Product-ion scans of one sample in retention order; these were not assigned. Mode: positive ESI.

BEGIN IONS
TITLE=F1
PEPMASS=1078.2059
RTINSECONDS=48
157.0833 100
158.0856 22
126.9201 14
938.1756 13
738.7758 10
921.7504 10
154.0957 9
393.3075 9
930.5151 8
367.8834 7
944.0139 7
781.2344 7
583.9045 6
937.4873 6
END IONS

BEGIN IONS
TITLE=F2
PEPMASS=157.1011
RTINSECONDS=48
116.9788 100
139.1139 91
END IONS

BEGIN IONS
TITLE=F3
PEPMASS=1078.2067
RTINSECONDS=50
157.0846 100
154.0685 19
158.0915 19
154.0908 17
77.1049 15
661.8003 13
816.6965 13
154.0488 12
159.0583 12
627.7823 12
483.8769 10
945.0020 10
115.9635 10
734.0745 10
END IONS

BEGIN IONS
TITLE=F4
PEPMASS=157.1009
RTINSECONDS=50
155.0601 100
120.9224 77
141.9527 50
END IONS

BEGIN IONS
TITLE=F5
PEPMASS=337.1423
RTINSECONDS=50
235.0940 100
248.1899 90
259.1853 81
225.1706 69
311.1945 67
268.8774 37
296.2179 37
END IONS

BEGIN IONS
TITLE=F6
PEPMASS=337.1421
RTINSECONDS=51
304.3068 100
296.1290 82
337.1417 62
335.2271 49
234.1587 13
END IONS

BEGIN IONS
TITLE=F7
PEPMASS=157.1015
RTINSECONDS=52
128.9494 100
103.0944 66
113.9610 59
END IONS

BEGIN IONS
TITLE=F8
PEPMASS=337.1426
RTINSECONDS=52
299.1556 100
224.1243 98
219.0525 91
144.0029 89
279.0466 89
313.2048 89
282.6967 84
277.2155 64
209.1465 55
223.8147 36
END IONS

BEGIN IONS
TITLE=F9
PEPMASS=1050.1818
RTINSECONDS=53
129.0534 100
943.9818 61
147.0670 37
408.9827 22
933.2783 21
911.6398 18
1022.6627 18
769.7859 17
944.0311 17
596.8517 16
774.0410 15
948.3716 15
821.7351 13
944.1010 13
END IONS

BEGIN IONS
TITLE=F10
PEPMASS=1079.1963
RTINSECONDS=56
157.0825 100
158.0865 20
943.9970 19
957.9079 19
156.1022 18
159.0885 16
1021.9567 15
288.2246 14
792.0684 13
723.9946 13
82.8855 12
388.7060 12
734.8564 11
952.1730 9
END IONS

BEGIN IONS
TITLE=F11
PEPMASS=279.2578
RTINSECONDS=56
149.0248 100
126.9448 78
251.1347 58
277.1493 57
153.0556 49
253.8433 39
150.0220 28
218.0352 18
221.0086 16
END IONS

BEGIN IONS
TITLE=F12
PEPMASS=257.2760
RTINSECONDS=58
137.1340 100
206.0028 83
177.1632 80
255.2331 69
167.8123 62
183.1349 49
END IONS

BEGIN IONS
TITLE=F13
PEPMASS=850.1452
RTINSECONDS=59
807.9921 100
247.9926 84
620.1411 57
808.0795 57
207.0633 51
584.0151 51
441.9746 45
607.0211 45
808.9990 45
655.9750 43
671.1766 43
733.2234 41
693.9868 39
337.9017 38
END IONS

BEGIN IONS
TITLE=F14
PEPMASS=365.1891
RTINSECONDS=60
247.0850 100
363.2818 91
324.1797 79
301.1507 75
365.1874 75
261.7115 59
306.2495 59
363.1757 59
299.1314 53
279.1595 47
END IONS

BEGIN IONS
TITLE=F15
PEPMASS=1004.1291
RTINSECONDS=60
943.9894 100
645.8716 43
157.0803 41
718.9138 34
612.6943 33
291.1935 32
505.9423 27
944.9879 27
566.2143 27
866.3936 27
636.4285 25
751.9168 25
384.0262 24
869.2471 23
END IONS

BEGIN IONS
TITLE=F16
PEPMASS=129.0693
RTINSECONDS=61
110.0562 100
END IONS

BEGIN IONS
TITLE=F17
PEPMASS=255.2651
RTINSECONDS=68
219.2072 100
213.9223 77
215.1488 69
237.2182 65
234.9412 62
169.0254 60
163.1449 59
175.0121 59
220.2094 57
205.1130 53
183.0380 51
121.0996 49
239.1367 49
195.9086 48
END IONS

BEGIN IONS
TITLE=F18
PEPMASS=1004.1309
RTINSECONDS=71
943.9982 100
944.9622 41
522.8173 29
654.9156 26
711.7054 23
929.9871 21
482.9104 20
769.5039 20
727.5307 18
925.8671 18
949.2654 17
571.0804 15
946.9688 15
945.0283 14
END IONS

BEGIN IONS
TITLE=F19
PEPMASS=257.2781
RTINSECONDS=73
219.2133 100
251.0526 63
200.8849 54
113.0582 52
215.1984 49
173.1515 46
183.9217 42
252.9439 40
237.1202 34
205.0332 11
END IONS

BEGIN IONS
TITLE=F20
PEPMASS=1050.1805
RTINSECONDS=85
129.0513 100
943.9873 65
130.1650 44
882.1661 39
130.0583 36
132.1353 35
945.0415 33
589.3817 32
932.3109 32
413.2572 31
115.0848 29
1029.4215 24
679.7988 23
657.9374 22
END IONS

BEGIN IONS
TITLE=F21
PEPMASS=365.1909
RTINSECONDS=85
128.0609 100
316.0022 80
226.9532 69
194.9529 57
358.0801 55
191.0155 45
95.9054 33
306.3328 29
306.1692 25
END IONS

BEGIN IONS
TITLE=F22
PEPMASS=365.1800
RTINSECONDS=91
305.1712 100
186.1022 48
365.1834 39
235.7958 16
END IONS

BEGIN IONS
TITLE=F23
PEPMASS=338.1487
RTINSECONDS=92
293.1892 100
247.1162 91
331.2005 86
295.1849 84
304.9872 84
335.1687 70
321.2104 64
282.0481 43
282.2519 36
END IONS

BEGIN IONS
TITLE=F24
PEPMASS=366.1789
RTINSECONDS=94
269.0470 100
345.2573 100
299.1795 93
305.0601 91
334.2081 82
164.8903 80
317.1878 69
364.2908 69
END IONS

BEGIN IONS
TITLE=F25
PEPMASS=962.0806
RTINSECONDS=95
959.9655 100
940.0593 29
680.2712 28
416.9045 26
629.0638 25
700.3221 21
734.7053 21
450.1324 21
958.9606 21
745.7610 20
710.7138 16
553.7744 16
381.8621 13
728.8192 13
END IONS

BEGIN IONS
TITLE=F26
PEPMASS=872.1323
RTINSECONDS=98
605.4488 100
276.9902 91
630.7509 89
331.1715 87
822.1051 76
699.1853 64
280.9201 45
778.9566 44
629.8021 35
123.1261 9
244.9417 9
END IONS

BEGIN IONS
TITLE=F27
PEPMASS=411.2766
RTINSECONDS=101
277.2186 100
368.1846 98
347.2446 85
360.2475 85
273.1799 80
341.2221 78
372.1184 72
326.1485 65
341.8323 61
369.8582 22
END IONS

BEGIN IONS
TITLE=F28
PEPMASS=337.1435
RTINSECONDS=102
294.8568 100
229.0160 89
171.1368 86
165.0691 75
223.2049 72
289.1401 72
329.0537 67
240.9641 65
147.9727 63
281.9577 60
322.9737 60
289.9084 19
END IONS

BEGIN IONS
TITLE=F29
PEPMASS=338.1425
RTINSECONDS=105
263.0098 100
162.0118 84
272.0831 82
324.8639 81
295.9064 79
257.8580 77
299.1657 74
331.2113 74
152.9202 67
323.1847 65
219.0318 63
311.1908 61
316.9009 58
115.0037 54
END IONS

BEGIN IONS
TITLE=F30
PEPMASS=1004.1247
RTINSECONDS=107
943.9904 100
944.9919 72
762.7988 29
891.3949 29
531.7787 28
938.1639 28
872.0233 28
946.7307 28
519.3806 26
462.9198 22
637.1967 22
928.6417 21
922.0769 20
941.1159 18
END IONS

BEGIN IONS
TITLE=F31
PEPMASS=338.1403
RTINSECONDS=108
329.1948 100
99.1385 63
204.1742 63
311.2121 63
136.9477 58
292.2263 9
END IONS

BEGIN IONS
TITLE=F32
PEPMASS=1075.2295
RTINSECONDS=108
154.0963 100
157.0846 73
943.9972 52
157.1102 34
843.7289 30
583.0015 26
954.5743 22
550.0131 22
1020.6790 20
234.9995 19
471.9416 19
790.9772 16
945.0083 16
476.0034 16
END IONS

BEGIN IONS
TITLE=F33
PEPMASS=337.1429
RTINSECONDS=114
335.1828 100
168.9088 91
331.2072 80
293.2535 76
209.0166 75
259.9251 65
273.0941 22
329.1869 18
89.0119 9
END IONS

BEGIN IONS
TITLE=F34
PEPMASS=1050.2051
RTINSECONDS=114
129.0515 100
943.9766 64
131.0582 63
130.1557 61
114.1000 53
899.1535 46
876.8563 45
889.0311 44
435.1594 43
921.9724 43
126.0542 42
130.0514 40
133.9797 39
227.0904 39
END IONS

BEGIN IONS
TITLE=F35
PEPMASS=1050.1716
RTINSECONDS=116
129.0524 100
114.1052 50
944.0002 48
94.8990 46
218.9255 44
894.6091 42
315.0831 40
130.0514 35
789.9857 35
966.9146 35
695.9692 34
922.0568 33
1045.9956 29
682.8870 27
END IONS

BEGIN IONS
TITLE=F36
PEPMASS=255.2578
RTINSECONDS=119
239.1487 100
219.2082 59
123.1171 53
121.0010 50
121.1016 46
138.1348 41
196.1821 41
175.1514 38
238.0795 33
168.9166 28
105.9368 20
236.9392 14
END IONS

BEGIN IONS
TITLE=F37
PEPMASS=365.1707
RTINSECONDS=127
306.2419 100
293.2262 89
251.0869 84
323.1628 78
283.1242 76
147.1101 69
236.8167 51
110.0686 11
END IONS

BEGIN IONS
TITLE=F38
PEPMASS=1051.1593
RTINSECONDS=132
129.0542 100
514.3560 49
102.9247 45
542.9125 41
728.2653 41
129.0011 40
943.9975 40
126.0319 39
921.9911 33
127.0701 32
131.1607 31
771.3804 31
474.8361 28
552.9597 28
END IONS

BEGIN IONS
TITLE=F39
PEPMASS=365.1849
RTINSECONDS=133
322.2766 100
341.2254 87
298.8866 82
217.1545 73
305.1916 73
324.9745 63
363.2205 61
295.2049 53
313.2463 37
297.1664 24
280.1002 18
249.7649 8
331.0009 8
END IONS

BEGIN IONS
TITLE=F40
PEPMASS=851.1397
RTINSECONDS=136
807.9921 100
221.9434 49
133.9819 45
332.9214 44
234.9623 43
543.9504 36
430.9579 35
808.9933 35
256.9736 33
236.9574 31
616.5736 31
276.9499 30
358.3355 30
182.9677 29
END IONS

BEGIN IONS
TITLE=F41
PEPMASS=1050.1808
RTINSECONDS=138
129.0548 100
294.1122 29
860.8327 22
115.0845 22
843.9808 22
943.9963 22
130.0527 18
761.8959 17
875.2131 16
1005.9744 15
944.9662 14
765.8044 13
782.4394 11
END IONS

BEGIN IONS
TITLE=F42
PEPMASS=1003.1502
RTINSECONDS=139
944.0062 100
945.0035 50
821.9436 49
804.7393 47
894.6614 44
789.7224 42
943.9242 42
769.8002 36
946.0032 35
863.6420 34
883.6951 34
944.3427 31
949.4717 30
367.8863 29
END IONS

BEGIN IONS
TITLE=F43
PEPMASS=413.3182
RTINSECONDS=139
298.9243 100
365.2017 97
320.0273 77
306.2452 75
301.1361 63
161.9507 60
258.0652 58
295.1843 57
308.2499 48
364.2141 48
307.9252 47
370.0450 43
363.2316 22
END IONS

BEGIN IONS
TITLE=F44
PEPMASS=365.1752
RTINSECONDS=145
305.2401 100
309.2179 90
243.1111 84
273.8241 59
362.1369 57
97.9673 49
301.3052 49
301.1016 33
END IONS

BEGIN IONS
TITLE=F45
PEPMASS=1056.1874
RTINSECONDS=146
943.9913 100
132.1167 37
135.0569 33
944.0860 33
114.0998 32
742.3132 31
944.9747 30
848.8821 28
929.3907 28
709.3445 25
788.9121 24
734.6387 23
945.0213 21
970.7771 20
END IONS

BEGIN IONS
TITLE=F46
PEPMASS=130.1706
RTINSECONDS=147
116.9333 100
114.8659 12
END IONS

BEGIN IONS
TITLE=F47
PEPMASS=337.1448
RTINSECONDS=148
285.2229 100
267.7918 88
205.0385 83
226.8804 71
239.9489 71
293.0421 64
229.1118 63
124.0323 51
END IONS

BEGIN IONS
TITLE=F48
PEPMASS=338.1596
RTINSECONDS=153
336.2503 100
95.0327 92
283.1575 64
297.0497 64
227.1052 62
203.0646 58
157.0974 56
202.9222 48
281.1396 41
336.1300 36
271.6956 20
315.3813 8
END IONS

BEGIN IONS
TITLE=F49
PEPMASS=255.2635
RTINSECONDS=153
219.2080 100
173.1590 61
205.0357 60
135.1124 53
153.1290 44
216.9317 42
234.9532 42
253.1174 40
168.9216 34
151.0098 33
198.0473 33
153.1610 28
220.1130 25
END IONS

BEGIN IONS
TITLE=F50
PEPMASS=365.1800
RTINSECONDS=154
341.2362 100
319.1526 75
309.0676 65
347.0179 65
321.1527 63
319.9739 41
305.2401 24
END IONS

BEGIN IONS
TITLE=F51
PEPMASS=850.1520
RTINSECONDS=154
807.9921 100
222.9520 59
161.0508 56
808.9925 49
388.9873 48
393.2947 48
359.9487 43
562.7443 43
439.9979 40
656.8600 40
264.9255 39
811.0543 39
676.9741 38
265.0226 37
END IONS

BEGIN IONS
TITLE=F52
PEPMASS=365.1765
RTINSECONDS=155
338.2118 100
315.8461 90
226.9524 70
363.1900 63
300.8971 60
232.9059 56
341.2363 46
305.2437 40
306.9662 33
306.1339 19
249.0141 11
END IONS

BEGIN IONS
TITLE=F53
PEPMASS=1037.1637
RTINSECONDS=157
943.9810 100
465.2880 30
876.5433 30
1026.5432 30
573.1105 24
198.0501 22
799.7253 22
944.9730 22
775.9045 21
617.0427 19
546.8766 18
943.2000 18
847.6191 15
931.5323 15
END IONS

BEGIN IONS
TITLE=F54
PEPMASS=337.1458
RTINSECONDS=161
335.1205 100
135.0129 84
309.1723 65
147.0544 61
313.0243 57
END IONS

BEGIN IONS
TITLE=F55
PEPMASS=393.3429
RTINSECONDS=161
335.1423 100
149.0301 93
302.0894 93
329.1937 86
337.1115 82
258.1290 68
258.9317 68
259.0821 68
343.2488 62
346.8548 59
299.1993 54
370.1596 45
347.1882 38
390.7584 27
END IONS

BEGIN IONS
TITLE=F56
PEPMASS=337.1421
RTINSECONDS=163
323.3092 100
212.0409 98
255.2007 95
208.2494 84
256.0656 80
335.2262 73
310.8745 66
233.8934 52
END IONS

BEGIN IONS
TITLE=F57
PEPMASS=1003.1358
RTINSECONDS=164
944.9862 100
944.0031 60
789.9963 40
452.9546 36
930.7070 32
796.0037 31
917.6042 31
467.1605 30
634.8022 27
944.0799 27
306.8337 24
945.9998 24
582.7645 23
685.0505 23
END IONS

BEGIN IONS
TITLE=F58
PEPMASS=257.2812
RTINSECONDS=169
234.2190 100
237.1901 98
215.0608 91
220.2399 89
155.1415 88
241.9712 88
97.0991 84
109.1024 79
238.1315 79
242.2374 79
198.9469 77
239.0870 75
238.2266 67
103.0739 63
END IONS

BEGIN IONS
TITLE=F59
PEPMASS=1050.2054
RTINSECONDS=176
167.8557 100
417.7690 52
129.0503 42
763.5112 36
1020.2635 36
769.8060 36
600.1785 33
765.1168 31
861.8487 31
733.9606 30
786.6905 30
883.0096 27
325.2147 26
778.9940 26
END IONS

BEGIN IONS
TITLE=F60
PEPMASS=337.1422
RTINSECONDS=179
182.9785 100
203.1264 86
274.2919 84
313.2358 84
319.2843 82
279.0592 74
335.1354 72
142.8235 66
295.2050 40
END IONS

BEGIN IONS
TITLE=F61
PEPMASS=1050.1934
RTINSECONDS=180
129.0526 100
129.0892 31
873.6788 27
865.3856 26
300.8914 25
408.9337 24
943.9553 23
757.3960 23
878.9367 22
944.9733 21
791.8710 20
738.4720 19
818.7201 19
196.0289 18
END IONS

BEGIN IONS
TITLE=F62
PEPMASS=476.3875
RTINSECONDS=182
272.9396 100
409.1707 96
269.1248 94
356.2189 74
435.2878 74
226.9524 72
432.1273 72
292.8550 68
388.9718 68
307.1440 64
473.3458 62
437.1614 30
END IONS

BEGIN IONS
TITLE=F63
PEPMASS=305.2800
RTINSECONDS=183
245.8977 100
179.9667 88
303.1932 88
127.0094 85
303.2417 83
245.2182 68
231.0880 64
286.2820 64
269.2747 63
230.8674 56
261.1030 56
228.0984 54
263.1930 42
191.0674 41
END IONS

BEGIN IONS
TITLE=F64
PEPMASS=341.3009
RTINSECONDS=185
283.1542 100
123.0773 97
339.0829 95
224.9790 86
223.0262 81
239.0962 78
339.1122 78
225.2446 41
225.2805 41
END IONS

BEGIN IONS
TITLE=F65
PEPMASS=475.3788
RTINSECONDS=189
209.8886 100
385.2343 96
457.3081 84
409.1464 75
413.2684 75
172.0327 73
180.9634 73
407.9845 73
433.7950 73
473.3130 69
393.8747 67
248.0294 55
345.0569 55
388.8029 53
END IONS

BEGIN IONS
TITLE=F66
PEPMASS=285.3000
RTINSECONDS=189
283.2588 100
243.2475 97
171.0662 95
242.1537 90
99.0471 81
268.1597 69
153.0035 68
211.1151 68
219.1107 68
117.0882 60
283.1441 40
265.2493 23
185.2156 8
END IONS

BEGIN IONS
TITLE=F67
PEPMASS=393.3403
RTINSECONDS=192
329.1831 100
391.2424 80
184.1129 77
332.1779 66
297.9451 64
266.0631 50
391.1755 45
309.2740 43
263.0867 34
301.7232 11
END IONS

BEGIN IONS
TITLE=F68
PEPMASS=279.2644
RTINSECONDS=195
277.1751 100
254.0676 98
236.0276 85
221.0258 71
208.0199 64
213.0733 49
209.2063 39
184.9883 27
262.9383 8
END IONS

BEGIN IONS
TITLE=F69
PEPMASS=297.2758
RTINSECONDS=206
257.2455 100
261.2222 30
127.1082 26
239.2379 26
END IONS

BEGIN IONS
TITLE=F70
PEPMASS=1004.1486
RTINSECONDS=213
943.9808 100
835.8302 55
879.3843 46
998.0217 45
635.9003 43
946.3182 42
925.1996 41
834.8874 40
585.2112 34
860.0452 34
945.0027 33
946.0271 33
510.7934 32
917.9660 32
END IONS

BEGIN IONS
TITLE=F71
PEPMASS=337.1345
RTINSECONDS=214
299.1891 100
279.8670 73
277.2180 70
333.7820 69
145.1025 64
285.7472 61
225.0297 56
335.1825 55
214.9266 53
313.1757 53
335.2079 53
261.0677 42
186.9140 31
286.0297 31
END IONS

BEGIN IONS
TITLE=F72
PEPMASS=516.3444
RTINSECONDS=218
210.1223 100
305.1638 74
436.7582 65
393.2989 63
421.3463 61
435.2299 58
175.9577 57
321.1387 55
440.2778 51
294.9624 49
435.1594 48
217.9143 40
177.1099 15
END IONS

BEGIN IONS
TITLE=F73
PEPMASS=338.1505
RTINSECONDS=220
270.9681 100
292.9059 73
223.0975 57
294.9382 57
319.2947 56
272.9526 39
287.1577 36
277.2081 19
267.9481 8
END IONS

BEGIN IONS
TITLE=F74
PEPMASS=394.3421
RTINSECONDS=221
353.1582 100
390.0549 84
194.9108 80
324.9061 80
392.3011 80
392.2460 76
144.0048 71
307.1333 71
131.9749 62
189.0546 62
305.2434 60
309.1688 53
337.0932 51
369.1653 44
END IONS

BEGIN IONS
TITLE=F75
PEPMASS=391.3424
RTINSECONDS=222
373.0392 100
130.9806 89
167.0320 89
149.0219 87
368.8712 78
263.0028 72
312.1945 67
372.0103 54
122.0050 41
254.0232 24
199.9103 13
END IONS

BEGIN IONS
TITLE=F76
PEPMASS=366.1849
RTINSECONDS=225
301.2153 100
295.0269 93
231.1575 86
344.2148 82
283.8405 57
349.1477 57
361.7545 52
343.0129 20
END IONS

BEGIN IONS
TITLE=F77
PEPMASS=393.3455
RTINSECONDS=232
149.0297 100
265.2135 91
369.2569 89
348.9842 75
236.8470 70
352.2056 66
126.0294 60
234.0788 55
313.9539 51
330.1723 43
220.1275 34
133.0671 9
END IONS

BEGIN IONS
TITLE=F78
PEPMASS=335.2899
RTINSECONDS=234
222.1447 100
275.9278 98
313.2036 67
265.0872 65
312.6864 59
333.1969 54
287.9062 41
259.2869 11
END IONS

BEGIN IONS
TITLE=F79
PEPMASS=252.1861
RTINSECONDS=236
125.1089 100
193.1181 98
201.9173 96
216.9255 88
135.1145 78
250.1324 76
198.9129 73
205.1237 73
212.9307 69
237.2297 55
212.1044 45
129.8300 10
END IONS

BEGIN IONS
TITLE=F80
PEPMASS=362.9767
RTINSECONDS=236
285.2226 100
314.9519 92
361.1757 92
319.0065 88
133.0854 75
292.8988 75
226.9551 73
284.9204 71
339.2180 69
295.0438 65
360.1747 65
342.1660 55
294.0266 53
302.0787 51
END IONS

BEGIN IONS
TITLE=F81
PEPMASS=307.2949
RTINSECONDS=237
305.2458 100
247.0779 42
126.9420 31
136.9076 31
263.8999 23
196.0257 21
256.8680 21
224.1144 18
280.9458 18
227.0570 15
END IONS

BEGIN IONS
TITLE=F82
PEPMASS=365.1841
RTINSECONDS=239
363.2918 100
322.2047 80
266.7120 75
226.9551 70
330.1541 70
158.9674 62
299.1888 43
160.8765 34
END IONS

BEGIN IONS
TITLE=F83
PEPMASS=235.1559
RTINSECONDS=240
233.0990 100
194.9439 90
193.9925 85
134.9389 81
233.1423 76
231.0908 73
175.0351 71
188.9642 69
217.1540 69
197.1160 66
227.0839 63
205.1379 60
193.1347 56
219.2224 39
END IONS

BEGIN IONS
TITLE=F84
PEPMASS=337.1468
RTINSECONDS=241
112.9225 100
323.2336 100
204.8304 92
294.2414 83
277.1485 79
335.2293 79
333.1024 25
END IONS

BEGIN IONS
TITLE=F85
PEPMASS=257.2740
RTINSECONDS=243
187.1776 100
97.9967 69
219.0899 60
135.1169 58
255.1877 58
188.1695 52
228.1973 48
173.2216 42
219.9888 23
118.1191 10
END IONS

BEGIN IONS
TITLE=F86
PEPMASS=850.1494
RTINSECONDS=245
807.9692 100
175.9917 58
848.4235 54
351.0307 52
528.2462 48
176.1342 47
516.8206 44
580.7970 43
767.8912 41
541.9522 39
801.3511 38
676.9734 36
419.2013 35
809.0834 35
END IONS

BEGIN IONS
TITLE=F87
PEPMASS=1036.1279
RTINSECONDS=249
944.0021 100
752.8417 46
1018.4016 45
719.8822 44
834.8405 43
259.1332 42
908.6541 42
854.0002 41
927.2567 41
841.6472 39
743.2347 38
762.7684 38
402.9738 37
742.6926 37
END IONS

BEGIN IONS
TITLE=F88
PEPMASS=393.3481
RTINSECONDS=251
134.9920 100
325.2536 75
177.1651 71
337.1038 22
END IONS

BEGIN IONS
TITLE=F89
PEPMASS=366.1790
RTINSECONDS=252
300.8873 100
293.2393 84
254.1751 79
165.0839 76
224.8594 71
285.1890 69
200.0000 53
173.1169 50
364.2781 45
251.9476 41
363.1667 41
246.8246 36
244.9409 19
325.2106 12
END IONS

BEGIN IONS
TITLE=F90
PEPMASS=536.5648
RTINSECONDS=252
534.0406 100
533.7946 98
534.5348 43
323.8419 41
534.5045 39
520.0070 38
523.0336 38
309.1718 37
210.1190 36
526.7933 36
534.7942 36
534.1136 35
517.5113 33
519.1382 33
END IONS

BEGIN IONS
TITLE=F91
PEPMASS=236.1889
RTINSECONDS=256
91.0840 100
127.8444 98
220.1096 93
109.1002 91
219.2076 80
106.0881 71
END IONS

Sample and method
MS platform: maXis
Preparation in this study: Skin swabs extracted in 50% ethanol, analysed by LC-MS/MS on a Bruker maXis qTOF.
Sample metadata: material: beauty product; run type: standard
Study: 3D molecular analysis of skin surface Time Course -man-Face. MS/MS Data
